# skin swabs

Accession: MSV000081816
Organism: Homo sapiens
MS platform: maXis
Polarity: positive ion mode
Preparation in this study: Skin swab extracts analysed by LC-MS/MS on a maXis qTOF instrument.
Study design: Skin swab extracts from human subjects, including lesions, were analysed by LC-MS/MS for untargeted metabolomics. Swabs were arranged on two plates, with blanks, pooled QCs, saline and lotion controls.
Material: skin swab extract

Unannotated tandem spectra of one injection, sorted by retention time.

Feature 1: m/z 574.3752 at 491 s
117.091:978, 175.131:608, 203.189:454, 206.149:853, 215.169:706, 228.120:587, 233.169:468, 265.142:266, 285.106:664, 299.158:664, 389.252:440, 453.141:468, 502.678:482, 534.219:252, 553.359:999, 563.889:405, 571.507:279, 571.893:608, 572.372:915

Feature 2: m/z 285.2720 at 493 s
89.065:581, 95.085:686, 115.073:104, 121.101:457, 135.118:408, 192.873:437, 199.951:363, 200.113:258, 205.181:278, 215.888:556, 226.100:239, 228.121:999, 229.121:328, 233.902:363, 247.245:263, 270.243:219

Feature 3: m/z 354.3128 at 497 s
97.047:67, 99.063:61, 101.119:45, 103.059:63, 105.055:57, 111.065:49, 113.077:55, 117.077:93, 127.148:43, 131.090:50, 147.086:85, 148.097:43, 154.106:55, 170.104:66, 202.911:47, 231.181:63, 268.134:44, 273.859:49, 287.810:50, 295.275:44, 313.289:278, 331.304:999, 332.304:306, 333.305:80, 333.358:63, 336.304:53, 349.316:95, 350.320:56

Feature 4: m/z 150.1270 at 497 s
91.049:292, 150.129:999

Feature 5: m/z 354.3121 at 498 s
75.026:28, 97.100:34, 99.064:42, 100.067:29, 113.079:69, 129.075:53, 131.089:55, 141.107:33, 230.990:40, 313.289:221, 329.320:29, 331.303:886, 332.301:177, 333.312:27, 334.305:31, 336.307:33, 354.317:999

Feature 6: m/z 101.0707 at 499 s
100.082:192, 101.072:999

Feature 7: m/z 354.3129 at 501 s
80.949:697, 135.171:165, 155.113:422, 229.118:486, 257.988:770, 271.128:724, 283.277:467, 295.291:999, 313.291:495, 314.282:843, 315.280:486, 329.314:733, 331.294:834, 332.288:578, 332.314:357, 352.290:504, 352.351:687

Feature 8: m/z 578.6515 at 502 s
99.085:119, 101.072:83, 117.092:93, 157.127:54, 158.015:46, 175.135:71, 176.133:59, 177.145:53, 214.109:81, 228.117:133, 233.178:113, 291.223:70, 298.349:40, 326.381:62, 360.254:98, 367.051:46, 368.153:58, 375.284:49, 408.006:76, 429.283:59, 485.701:37, 495.202:41, 495.870:27, 540.991:36, 575.396:91, 575.885:302, 576.402:48, 578.651:999

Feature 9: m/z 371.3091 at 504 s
90.976:89, 101.067:93, 111.044:205, 129.054:999, 147.062:227, 148.071:102, 213.049:48, 221.099:111, 241.185:183, 242.182:74, 259.194:207, 308.302:117, 354.111:58, 369.288:86, 371.314:146

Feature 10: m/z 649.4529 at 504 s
103.080:409, 122.019:426, 149.117:371, 158.951:371, 162.014:311, 175.138:322, 191.911:524, 223.060:557, 228.120:317, 245.141:388, 256.117:278, 256.822:284, 263.146:426, 265.272:469, 279.115:267, 357.960:257, 393.290:486, 415.750:322, 439.297:459, 443.955:317, 477.332:311, 564.345:344, 577.364:360, 588.559:295, 588.962:289, 633.208:311, 647.464:999, 647.880:535

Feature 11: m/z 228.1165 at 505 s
182.073:95, 182.960:150, 191.180:86, 211.123:80, 228.118:999

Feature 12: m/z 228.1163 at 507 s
78.941:154, 137.966:470, 145.955:769, 149.101:154, 172.119:154, 180.204:154, 180.962:239, 212.984:658, 223.989:999

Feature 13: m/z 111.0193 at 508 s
103.095:999

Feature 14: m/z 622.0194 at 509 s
103.079:63, 188.011:64, 208.097:54, 221.171:69, 228.122:116, 229.112:69, 229.924:40, 247.941:48, 256.820:52, 320.322:59, 331.951:40, 332.956:42, 335.864:45, 393.968:40, 406.951:70, 413.337:54, 413.980:66, 451.030:45, 457.874:45, 477.989:61, 514.978:55, 539.995:94, 571.327:41, 587.401:45, 619.393:48, 620.431:46, 620.475:61, 622.023:999

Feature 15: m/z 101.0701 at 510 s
101.073:999, 101.145:163

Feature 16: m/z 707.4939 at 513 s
87.054:926, 154.985:816, 157.130:733, 198.050:724, 227.195:724, 228.114:559, 233.177:513, 234.018:623, 271.152:761, 319.101:678, 387.247:513, 483.375:880, 500.732:614, 503.332:862, 524.833:504, 547.695:540, 564.381:504, 566.395:559, 566.557:834, 582.884:816, 616.416:504, 621.399:531, 635.420:577, 660.494:724, 670.057:614, 704.522:962, 705.476:999, 705.541:587

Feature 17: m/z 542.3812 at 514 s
81.032:218, 101.097:257, 117.092:195, 132.998:244, 134.121:244, 158.120:218, 173.152:999, 175.127:286, 189.126:215, 196.867:277, 228.117:163, 231.194:638, 232.194:260, 233.177:264, 281.942:163, 298.343:309, 369.275:153, 380.994:211, 427.292:195, 427.379:176, 429.263:211, 445.320:241, 449.964:153, 485.257:345, 487.332:244, 498.979:160, 505.293:179, 517.011:205

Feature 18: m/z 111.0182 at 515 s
110.074:999, 111.021:250, 111.089:970, 111.150:107

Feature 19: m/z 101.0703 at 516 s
74.941:103, 91.965:130, 101.071:999

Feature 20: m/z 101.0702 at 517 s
100.113:195, 101.071:999, 101.097:201

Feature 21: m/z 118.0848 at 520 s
117.068:134, 118.087:999

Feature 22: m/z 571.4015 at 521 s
80.951:136, 81.035:184, 101.094:374, 115.113:890, 150.131:153, 156.142:177, 173.154:999, 175.141:147, 185.136:340, 199.148:167, 214.153:190, 228.124:423, 231.201:232, 233.178:258, 242.945:143, 289.234:345, 311.227:202, 331.242:163, 348.373:155, 349.260:165, 387.278:273, 405.334:254, 428.306:143, 429.280:177, 445.323:190, 487.316:152, 543.413:195, 559.393:184

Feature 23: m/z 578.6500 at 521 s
115.112:73, 117.079:91, 117.096:145, 170.070:61, 173.156:340, 174.159:49, 175.132:43, 175.154:60, 226.116:77, 231.124:51, 240.007:44, 272.201:100, 272.704:93, 298.342:141, 313.193:56, 363.339:63, 370.742:77, 389.259:44, 393.299:47, 394.759:46, 443.303:76, 534.972:76, 539.413:50, 576.378:92, 576.647:45, 576.870:41, 577.014:54, 578.657:999

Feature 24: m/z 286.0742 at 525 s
183.879:41, 195.876:40, 208.176:117, 215.892:153, 217.881:85, 228.123:999, 229.145:74, 233.902:89, 243.891:82, 258.167:41, 261.901:107, 263.907:69, 267.265:30, 284.073:89, 284.292:63, 286.075:150

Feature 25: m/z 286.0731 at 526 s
109.105:168, 141.094:145, 164.928:139, 228.121:999, 230.873:113, 233.899:86, 261.897:279, 263.894:81, 284.330:70, 286.073:65

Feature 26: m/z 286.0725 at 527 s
189.868:58, 215.885:104, 228.119:999, 229.214:98, 257.247:104, 261.893:124, 267.272:79, 279.900:86, 284.323:188, 286.074:186

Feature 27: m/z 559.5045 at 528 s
81.031:393, 99.079:465, 105.074:368, 163.103:145, 225.152:87, 228.117:999, 234.021:301, 281.051:242, 285.806:291, 308.798:242, 355.991:267, 391.022:184, 405.176:145, 441.296:247, 459.987:354, 499.950:194, 520.681:330, 553.663:112

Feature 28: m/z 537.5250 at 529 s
281.295:220, 282.279:999, 283.281:203, 299.307:220, 300.312:48

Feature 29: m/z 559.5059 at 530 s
82.946:977, 111.082:718, 196.865:539, 226.107:539, 228.125:662, 231.928:999, 256.113:584, 275.119:393, 289.138:606, 299.013:808, 321.250:741, 349.264:864, 390.462:269, 390.971:662, 391.035:359, 474.998:595, 499.334:730, 521.414:561, 521.761:595, 541.444:786, 542.498:416, 550.177:876, 557.026:831

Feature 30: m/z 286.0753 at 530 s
143.984:325, 169.129:260, 176.854:162, 216.889:150, 228.120:999, 229.070:129, 229.116:202, 230.279:77, 238.096:196, 249.217:254, 263.897:129, 266.223:230, 268.043:199, 286.071:313

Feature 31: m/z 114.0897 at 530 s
88.181:24, 114.092:999

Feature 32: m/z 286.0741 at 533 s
80.949:119, 95.087:185, 197.992:87, 225.099:77, 227.163:109, 228.121:999, 230.865:81, 232.869:177, 242.961:95, 246.887:114, 256.920:84, 261.892:65, 265.246:153, 284.057:139

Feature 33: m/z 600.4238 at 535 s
80.950:227, 81.041:423, 101.100:345, 115.112:884, 116.109:271, 117.089:467, 122.070:314, 124.088:252, 125.078:246, 157.119:299, 173.153:999, 174.155:644, 175.132:510, 185.133:268, 197.132:336, 214.156:996, 228.118:983, 229.120:679, 231.197:240, 233.169:417, 243.179:286, 255.162:290, 273.200:240, 289.236:274, 290.224:265, 347.284:333, 445.331:268, 487.317:268

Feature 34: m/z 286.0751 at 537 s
190.840:63, 203.874:94, 215.885:43, 217.887:76, 224.965:70, 226.102:56, 228.084:89, 228.120:999, 229.112:73, 230.869:66, 243.981:84, 258.919:83, 281.899:59, 286.078:159

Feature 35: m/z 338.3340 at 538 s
81.071:345, 95.088:367, 109.104:336, 127.144:225, 141.126:433, 167.106:80, 170.154:451, 185.094:398, 196.957:239, 212.090:239, 224.078:115, 303.301:491, 321.314:999, 327.904:455

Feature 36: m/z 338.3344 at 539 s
95.059:92, 139.115:90, 168.182:90, 198.192:149, 237.219:113, 251.901:169, 279.259:135, 291.196:110, 292.993:117, 302.805:92, 303.300:126, 321.317:268, 322.337:155, 338.339:999

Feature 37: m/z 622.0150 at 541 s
80.952:447, 115.110:366, 117.085:477, 117.961:462, 175.134:366, 206.969:427, 208.978:352, 228.123:673, 233.170:999, 233.190:417, 249.036:352, 269.939:316, 287.955:361, 288.933:301, 289.943:467, 291.208:341, 311.943:392, 349.976:377, 351.973:422, 368.904:452, 476.001:622, 496.014:472, 527.377:352, 539.994:889, 559.502:356, 589.573:311, 619.420:818, 620.410:346

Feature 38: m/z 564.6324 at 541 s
186.059:176, 214.047:115, 226.107:249, 228.091:167, 228.121:868, 270.882:76, 282.280:395, 283.278:464, 288.167:143, 298.346:158, 299.315:194, 300.962:100, 309.332:276, 310.277:282, 310.312:999, 312.356:167, 319.003:252, 324.847:131, 327.341:176, 330.833:276, 360.873:222, 396.026:158, 425.319:79, 479.324:103, 505.299:149, 515.182:146, 561.394:70, 562.382:134

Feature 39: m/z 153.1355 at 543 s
110.064:220, 124.089:217, 135.925:220, 153.138:999

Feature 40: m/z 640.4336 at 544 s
101.099:386, 173.154:563, 179.184:336, 182.166:273, 212.019:294, 213.113:302, 219.152:374, 229.134:336, 269.102:269, 271.175:260, 289.159:336, 295.968:306, 301.213:474, 307.245:277, 310.309:302, 352.154:369, 388.291:395, 450.784:294, 470.855:311, 497.087:298, 553.292:269, 607.398:285, 630.959:353, 637.967:999, 638.459:478, 638.596:298

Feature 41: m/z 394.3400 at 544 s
111.066:310, 228.119:999, 247.078:252, 322.261:283, 351.018:277, 366.735:80, 367.162:154

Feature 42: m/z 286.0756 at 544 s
141.125:128, 199.889:123, 202.868:86, 215.889:66, 228.067:123, 228.122:999, 229.126:239, 235.893:98, 239.876:109, 240.056:139, 240.229:96, 243.848:108, 243.884:81, 284.133:124, 284.173:139, 284.291:147

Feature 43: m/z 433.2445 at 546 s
145.974:33, 169.031:102, 228.118:999, 289.978:161, 296.251:144, 351.193:131, 364.115:157, 430.367:80

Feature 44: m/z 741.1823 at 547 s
149.047:141, 196.112:189, 207.034:436, 223.086:136, 227.024:130, 228.117:254, 239.098:213, 248.991:133, 281.052:712, 282.045:191, 283.055:253, 295.104:279, 299.062:999, 300.065:216, 326.965:186, 341.019:570, 342.017:236, 349.246:124, 355.070:494, 356.065:194, 359.024:366, 415.040:675, 416.041:201, 429.084:369, 430.084:203, 503.105:719, 504.106:524, 505.102:343

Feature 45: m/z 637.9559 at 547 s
100.101:455, 101.098:395, 103.075:335, 115.113:669, 123.118:409, 127.152:502, 147.101:353, 173.150:999, 175.125:335, 231.190:432, 233.177:414, 243.175:771, 271.206:321, 310.315:307, 342.919:349, 347.282:381, 387.232:302, 411.963:460, 427.296:307, 487.317:372, 562.402:335, 589.190:325, 629.961:307, 635.297:302, 635.596:725

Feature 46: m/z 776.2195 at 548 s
171.098:265, 223.066:571, 224.070:290, 228.131:281, 266.068:211, 267.005:363, 273.187:222, 281.049:636, 295.112:217, 298.077:249, 299.066:214, 300.055:222, 341.009:344, 342.018:244, 355.069:785, 356.070:466, 356.196:241, 371.100:999, 373.094:374, 399.749:219, 404.313:246, 430.081:403, 445.114:699, 520.128:290, 679.462:203, 735.967:292, 742.218:203, 776.218:501

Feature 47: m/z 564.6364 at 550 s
90.982:83, 153.064:93, 213.070:101, 228.120:124, 229.128:85, 230.126:91, 279.152:59, 281.314:74, 281.840:58, 282.279:177, 283.301:93, 298.352:67, 299.309:77, 300.292:65, 310.312:81, 311.312:152, 312.363:53, 320.125:72, 326.305:72, 327.341:153, 360.004:93, 366.202:58, 375.113:74, 382.908:105, 383.703:42, 460.097:67, 528.801:72, 564.644:999

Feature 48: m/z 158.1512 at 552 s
102.457:52, 147.455:52, 158.155:999

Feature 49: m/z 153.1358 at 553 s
113.036:232, 153.138:999

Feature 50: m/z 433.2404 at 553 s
147.999:70, 228.119:999, 229.124:206, 229.904:54, 265.079:87, 295.222:111, 371.836:46, 374.300:106, 390.301:45

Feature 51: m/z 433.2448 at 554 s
98.983:56, 107.966:74, 194.089:124, 228.119:999, 228.156:64, 228.901:38, 229.124:96, 370.080:114, 395.240:59, 430.360:114
